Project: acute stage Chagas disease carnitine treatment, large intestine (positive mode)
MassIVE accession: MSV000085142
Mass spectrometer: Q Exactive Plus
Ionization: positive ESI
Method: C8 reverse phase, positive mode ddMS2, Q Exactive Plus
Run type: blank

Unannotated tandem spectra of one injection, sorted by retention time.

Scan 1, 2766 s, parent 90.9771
{63.039 | 3 / 65.039 | 7 / 73.085 | 100}

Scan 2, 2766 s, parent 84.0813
{55.055 | 2 / 56.050 | 21 / 67.055 | 2 / 82.065 | 1 / 84.081 | 100}

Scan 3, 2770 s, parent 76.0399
{56.050 | 3 / 58.029 | 13 / 58.066 | 100 / 59.037 | 69 / 70.518 | 4 / 76.040 | 88}

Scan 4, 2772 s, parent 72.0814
{53.039 | 2 / 55.019 | 2 / 55.055 | 39 / 56.050 | 2 / 57.058 | 12 / 70.066 | 2 / 72.081 | 100}

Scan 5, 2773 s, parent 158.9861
{56.965 | 5 / 58.961 | 21 / 72.081 | 10 / 76.933 | 55 / 90.977 | 27 / 94.944 | 12 / 97.992 | 29 / 100.076 | 4 / 115.047 | 6 / 116.002 | 19 / 117.960 | 100 / 117.997 | 6 / 118.967 | 5 / 134.012 | 6 / 135.970 | 14 / 136.008 | 6 / 139.018 | 4 / 158.986 | 11}

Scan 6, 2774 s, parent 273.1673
{55.055 | 3 / 81.070 | 3 / 84.960 | 3 / 124.087 | 3 / 125.929 | 2 / 138.119 | 3 / 236.296 | 3 / 273.167 | 100}

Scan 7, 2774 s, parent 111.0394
{56.965 | 5 / 60.045 | 2 / 77.999 | 3 / 78.999 | 12 / 79.018 | 3 / 87.004 | 4 / 88.005 | 100 / 97.010 | 24 / 99.014 | 3}

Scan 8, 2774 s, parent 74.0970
{56.050 | 44 / 57.034 | 18 / 57.045 | 3 / 70.066 | 1 / 74.097 | 100}

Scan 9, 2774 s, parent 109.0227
{65.993 | 3 / 67.055 | 6 / 68.050 | 2 / 70.942 | 4 / 74.998 | 3 / 77.002 | 51 / 81.070 | 4 / 82.066 | 10 / 86.007 | 100 / 87.004 | 2 / 88.953 | 3 / 89.008 | 5 / 95.012 | 4 / 98.013 | 7 / 109.022 | 8}

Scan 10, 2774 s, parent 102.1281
{56.965 | 100 / 58.066 | 2 / 60.045 | 2 / 60.081 | 5 / 61.008 | 6 / 70.013 | 43 / 72.081 | 2 / 74.060 | 2 / 74.097 | 4 / 79.018 | 45 / 85.029 | 2 / 88.023 | 4 / 102.128 | 26}

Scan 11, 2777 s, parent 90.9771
{65.039 | 8 / 73.085 | 100}

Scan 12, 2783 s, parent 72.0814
{53.039 | 2 / 55.019 | 1 / 55.055 | 36 / 56.050 | 2 / 57.058 | 11 / 70.066 | 2 / 72.081 | 100}

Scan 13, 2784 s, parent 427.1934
{69.906 | 14 / 69.910 | 5 / 77.890 | 3 / 146.079 | 3 / 178.132 | 3 / 180.958 | 3 / 195.063 | 4 / 213.073 | 6 / 237.108 | 12 / 299.110 | 4 / 323.143 | 5 / 427.193 | 100}

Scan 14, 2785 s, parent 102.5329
{56.050 | 3 / 56.965 | 100 / 58.066 | 2 / 59.061 | 9 / 60.045 | 2 / 60.081 | 3 / 61.008 | 9 / 70.013 | 44 / 72.081 | 2 / 74.097 | 3 / 79.018 | 40 / 84.081 | 3 / 88.023 | 3}

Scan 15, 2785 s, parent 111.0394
{56.965 | 3 / 77.999 | 3 / 78.999 | 17 / 79.018 | 3 / 83.061 | 2 / 87.004 | 5 / 88.005 | 100 / 97.010 | 23}

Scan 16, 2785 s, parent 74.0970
{56.050 | 44 / 57.034 | 18 / 57.045 | 3 / 70.066 | 1 / 74.097 | 100}

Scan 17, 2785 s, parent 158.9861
{56.965 | 7 / 58.961 | 22 / 72.081 | 7 / 76.933 | 53 / 90.977 | 28 / 94.944 | 12 / 97.992 | 26 / 106.041 | 5 / 115.047 | 5 / 116.002 | 20 / 117.960 | 100 / 117.997 | 4 / 118.967 | 4 / 134.013 | 6 / 135.970 | 11 / 136.008 | 8 / 139.018 | 4 / 158.986 | 13}

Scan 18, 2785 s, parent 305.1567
{56.965 | 1 / 64.978 | 10 / 69.034 | 2 / 73.048 | 1 / 90.977 | 3 / 113.060 | 11 / 114.063 | 7 / 135.916 | 1 / 164.919 | 2 / 168.936 | 3 / 207.004 | 1 / 216.130 | 2 / 236.923 | 2 / 241.110 | 1 / 259.061 | 2 / 305.157 | 100}

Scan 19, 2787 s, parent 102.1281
{56.965 | 100 / 58.066 | 4 / 60.045 | 2 / 60.081 | 4 / 61.008 | 7 / 70.013 | 38 / 74.097 | 4 / 79.018 | 46 / 88.023 | 6 / 102.128 | 25}

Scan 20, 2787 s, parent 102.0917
{56.965 | 100 / 58.066 | 2 / 60.045 | 4 / 61.008 | 9 / 70.013 | 50 / 70.091 | 8 / 79.018 | 50 / 84.081 | 2 / 88.023 | 8 / 102.091 | 8}

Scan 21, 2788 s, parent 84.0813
{55.055 | 2 / 56.050 | 20 / 57.053 | 1 / 67.055 | 2 / 84.081 | 100}

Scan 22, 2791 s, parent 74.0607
{56.050 | 83 / 57.034 | 33 / 57.045 | 6 / 70.066 | 2 / 74.061 | 100}

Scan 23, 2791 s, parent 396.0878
{62.982 | 14 / 104.008 | 12 / 104.992 | 33 / 132.987 | 9 / 144.040 | 8 / 154.969 | 5 / 172.034 | 7 / 216.024 | 37 / 256.015 | 2 / 268.080 | 2 / 286.089 | 5 / 290.060 | 2 / 336.066 | 100 / 396.086 | 55}

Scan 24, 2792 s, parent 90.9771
{65.039 | 9 / 71.069 | 6 / 73.085 | 100 / 86.038 | 4}

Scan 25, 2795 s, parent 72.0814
{53.039 | 1 / 55.019 | 2 / 55.055 | 36 / 56.050 | 2 / 57.058 | 11 / 70.066 | 2 / 72.081 | 100}

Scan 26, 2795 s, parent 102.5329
{56.965 | 100 / 59.007 | 2 / 59.061 | 15 / 60.045 | 2 / 60.081 | 2 / 61.008 | 5 / 70.013 | 32 / 72.081 | 3 / 74.097 | 3 / 79.018 | 34 / 87.068 | 2 / 88.024 | 8}

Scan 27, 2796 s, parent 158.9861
{56.965 | 6 / 58.961 | 17 / 72.081 | 7 / 76.933 | 54 / 90.977 | 23 / 94.944 | 15 / 97.992 | 24 / 100.076 | 3 / 115.047 | 6 / 116.002 | 18 / 117.960 | 100 / 117.997 | 5 / 118.967 | 3 / 134.012 | 7 / 135.970 | 10 / 136.008 | 8 / 139.017 | 3 / 158.986 | 11}

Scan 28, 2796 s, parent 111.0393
{56.965 | 4 / 60.045 | 2 / 77.999 | 4 / 78.999 | 15 / 79.018 | 3 / 83.061 | 2 / 87.004 | 6 / 88.005 | 100 / 97.010 | 23}

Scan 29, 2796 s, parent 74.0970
{56.050 | 45 / 57.034 | 18 / 57.045 | 3 / 74.097 | 100}

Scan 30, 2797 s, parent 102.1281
{56.965 | 100 / 60.045 | 4 / 60.081 | 4 / 61.008 | 7 / 70.013 | 48 / 74.061 | 2 / 74.097 | 4 / 79.018 | 51 / 88.023 | 8 / 102.128 | 22}
